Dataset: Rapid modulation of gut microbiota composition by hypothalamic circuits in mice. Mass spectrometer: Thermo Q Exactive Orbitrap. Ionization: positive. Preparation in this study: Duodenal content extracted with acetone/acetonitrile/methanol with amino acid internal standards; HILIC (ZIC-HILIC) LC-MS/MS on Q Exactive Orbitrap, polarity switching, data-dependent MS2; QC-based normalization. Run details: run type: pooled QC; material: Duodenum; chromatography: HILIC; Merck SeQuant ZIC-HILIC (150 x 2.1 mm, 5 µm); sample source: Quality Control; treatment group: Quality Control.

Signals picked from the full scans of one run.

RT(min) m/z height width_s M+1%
11.59 176.0658 5.0e5 13 -
11.59 580.9042 4.8e5 13 -
11.59 105.0133 4.8e5 13 -
11.59 202.0062 4.4e5 13 -
11.59 269.9931 4.1e5 16 -
11.59 146.0188 3.8e5 16 -
11.59 105.0375 3.7e5 16 -
11.59 82.0264 3.7e5 22 -
11.59 703.8658 3.0e5 13 -
11.59 135.0027 2.3e5 22 -
11.59 216.9226 2.2e5 19 -
11.59 133.0002 1.5e5 16 -
11.59 284.9097 1.5e5 13 -
11.59 204.0356 1.5e5 16 -
11.59 105.0348 1.5e5 19 -
11.59 147.0842 1.4e5 32 -
11.59 269.1131 1.3e5 13 -
11.59 162.0501 1.2e5 19 -
11.59 73.7334 1.2e5 13 -
11.65 64.0143 9.7e5 10 -
11.65 90.9737 7.2e5 16 -
11.65 129.0659 6.6e5 13 -
11.65 370.0520 5.5e5 16 -
11.65 392.0338 4.5e5 13 -
11.65 105.0713 3.2e5 19 -
11.65 460.0218 2.5e5 16 -
11.65 90.9995 2.0e5 22 -
11.65 64.0203 1.7e5 13 -
11.65 227.0420 1.3e5 16 -
11.65 549.9908 1.0e5 13 -
11.65 243.9415 7.2e4 29 -
11.65 192.0742 6.7e4 16 -
11.70 433.0929 9.8e5 13 -
11.70 170.0923 5.6e5 57 -
11.70 158.9708 4.9e5 22 -
11.70 191.1025 4.2e5 10 -
11.70 217.1046 1.4e5 29 -
11.70 122.0580 1.0e5 26 -
11.70 195.0877 7.2e4 90 -
11.75 64.0179 7.2e5 16 -
11.75 128.1071 1.2e5 100 -
11.75 165.1022 8.9e4 77 -
11.81 255.9778 1.8e6 9 -
11.81 230.0957 1.4e6 13 10
11.81 62.0604 1.0e6 16 -
11.81 252.0775 6.7e5 13 -
11.81 369.0066 3.5e5 9 -
11.81 347.0249 2.2e5 9 -
11.81 325.0428 2.2e5 13 -
11.81 175.9542 1.0e5 22 -
11.86 169.0583 7.9e5 9 -
11.86 187.9907 6.3e5 13 -
11.86 171.0763 2.3e5 13 -
11.86 435.2712 1.6e5 10 -
11.86 148.9934 7.2e4 29 -
11.91 176.1071 6.0e4 38 -
11.97 117.0658 1.6e6 16 -
11.97 100.0757 1.5e6 70 -
11.97 166.0533 1.1e6 10 -
11.97 191.1025 1.0e6 10 -
11.97 374.2031 7.3e5 13 -
11.97 76.0417 5.6e5 16 -
11.97 76.0372 3.3e5 16 -
11.97 236.1491 2.5e5 13 -
11.97 175.1074 2.4e5 19 -
11.97 146.1652 2.3e5 38 -
11.97 77.0364 2.3e5 29 -
11.97 76.0570 2.0e5 22 -
11.97 173.0784 1.7e5 48 -
11.97 81.0427 1.6e5 96 -
11.97 81.0469 1.6e5 38 -
11.97 76.0424 1.5e5 16 -
11.97 333.1765 1.4e5 25 -
11.97 204.1342 1.2e5 51 -
11.97 122.0271 1.2e5 106 -
11.97 81.0418 1.1e5 48 -
11.97 137.0513 1.1e5 29 -
11.97 139.0947 1.0e5 70 -
11.97 132.0946 8.0e4 51 -
11.97 502.4974 7.4e4 51 -
11.97 146.0601 7.2e4 67 -
11.97 388.2534 6.7e4 93 -
12.02 79.9898 1.8e6 58 -
12.02 77.0427 1.5e6 22 -
12.02 177.0246 1.4e6 13 -
12.02 150.0138 1.2e6 13 -
12.02 348.0700 7.0e5 48 10
12.02 60.0447 5.3e5 22 -
12.02 116.0342 4.7e5 10 -
12.02 121.0648 4.4e5 19 -
12.02 87.0553 3.9e5 10 -
12.02 123.0917 2.4e5 42 -
12.02 360.1873 2.2e5 13 -
12.02 120.1019 2.1e5 48 -
12.02 147.0843 1.7e5 35 -
12.02 81.9879 1.6e5 77 -
12.02 135.0916 1.5e5 54 -
12.02 109.0761 1.3e5 58 -
12.02 179.1035 1.2e5 32 -
12.02 115.0502 1.1e5 35 -
12.02 149.0743 1.0e5 54 -
12.02 153.0658 9.8e4 119 -
12.02 137.1073 9.2e4 61 -
12.02 153.1021 7.8e4 100 -
12.02 142.1168 7.7e4 84 -
12.02 598.3175 7.6e4 13 -
12.02 441.3401 6.1e4 90 -
12.02 101.0710 5.8e4 77 -
12.02 158.0812 5.6e4 19 -
12.02 215.1024 5.5e4 22 -
12.02 167.1179 5.5e4 74 -
12.02 137.0709 5.2e4 87 -
12.02 181.0971 5.1e4 90 -
12.02 109.0717 4.7e4 29 -
12.07 203.1026 1.1e6 13 -
12.07 88.0393 7.7e5 22 -
12.07 173.0209 4.8e5 16 -
12.07 133.0800 2.3e5 80 -
12.07 467.2975 2.2e5 13 -
12.07 219.0975 1.9e5 13 -
12.07 347.1924 1.9e5 16 -
12.07 114.0607 1.5e5 54 -
12.07 75.0571 1.3e5 45 -
12.07 327.1658 1.2e5 22 -
12.13 139.0552 6.5e5 13 -
12.13 367.1431 4.9e5 16 -
12.13 178.0086 4.4e5 16 -
12.13 114.0620 4.2e5 48 -
12.13 512.2582 2.4e5 10 -
12.13 216.9847 2.0e5 19 -
12.13 341.1816 1.7e5 19 -
12.13 277.1026 9.9e4 22 -
12.13 97.0760 9.6e4 103 -
12.13 143.1179 6.7e4 96 -
12.13 742.2963 5.2e4 13 -
12.13 179.1179 4.9e4 48 -
12.18 133.1055 1.2e6 22 -
12.18 244.1290 8.2e5 13 -
12.18 568.2909 6.1e5 13 -
12.18 507.2409 2.3e5 13 -
12.18 148.0426 2.2e5 22 -
12.18 248.1238 1.8e5 16 -
12.18 306.1292 1.7e5 10 -
12.18 107.9669 1.3e5 29 -
12.18 304.1500 1.2e5 13 -
12.18 114.0553 1.1e5 22 -
12.18 369.2128 1.0e5 13 -
12.18 434.2241 9.7e4 19 -
12.18 121.0761 9.7e4 67 -
12.18 155.1178 9.3e4 106 -
12.18 156.1383 8.9e4 96 -
12.18 81.0641 6.3e4 61 -
12.18 137.0652 6.2e4 116 -
12.18 147.0916 6.0e4 67 -
12.18 204.1230 5.8e4 81 -
12.18 116.0664 5.7e4 54 -
12.18 100.0393 5.1e4 22 -
12.23 130.1590 8.9e5 315 -
12.23 221.1130 8.7e5 13 -
12.23 88.0757 8.5e5 196 -
12.23 79.0291 7.2e5 307 -
12.23 349.1714 2.6e5 22 -
12.23 329.2180 2.1e5 13 -
12.23 527.1580 2.0e5 10 -
12.23 363.1873 1.9e5 16 -
12.23 173.0920 1.8e5 51 -
12.23 152.0220 1.5e5 55 -
12.23 758.5692 1.4e5 122 -
12.23 166.0804 1.3e5 42 -
12.23 75.0553 1.2e5 19 -
12.23 114.0590 1.1e5 29 -
12.23 504.2808 8.2e4 16 -
12.23 114.0744 8.2e4 48 -
12.23 197.1284 7.5e4 54 -
12.23 123.0995 7.3e4 41 -
12.23 387.2960 6.2e4 22 -
12.23 148.9934 5.9e4 16 -
12.23 95.0635 5.5e4 54 -
12.23 213.1232 5.4e4 55 -
12.23 269.1069 5.1e4 19 -
12.23 107.0604 4.1e4 61 -
12.28 218.1134 6.9e5 13 -
12.28 121.0648 5.1e5 19 -
12.28 240.0953 3.4e5 13 -
12.28 180.1019 1.7e5 54 -
12.28 485.3585 1.5e5 13 -
12.28 190.1073 1.4e5 19 -
12.28 420.2086 1.3e5 13 -
12.28 243.1826 1.2e5 13 -
12.28 155.0814 1.0e5 167 -
12.28 160.1332 8.4e4 74 -
12.28 200.1029 7.5e4 19 -
12.28 154.0862 7.3e4 77 -
12.28 83.0491 7.3e4 71 -
12.28 782.5678 7.1e4 74 -
12.28 390.1977 6.1e4 26 -
12.28 182.0302 4.1e4 55 -
12.34 204.0979 9.8e5 13 -
12.34 319.1609 5.9e5 16 -
12.34 249.1079 3.1e5 13 -
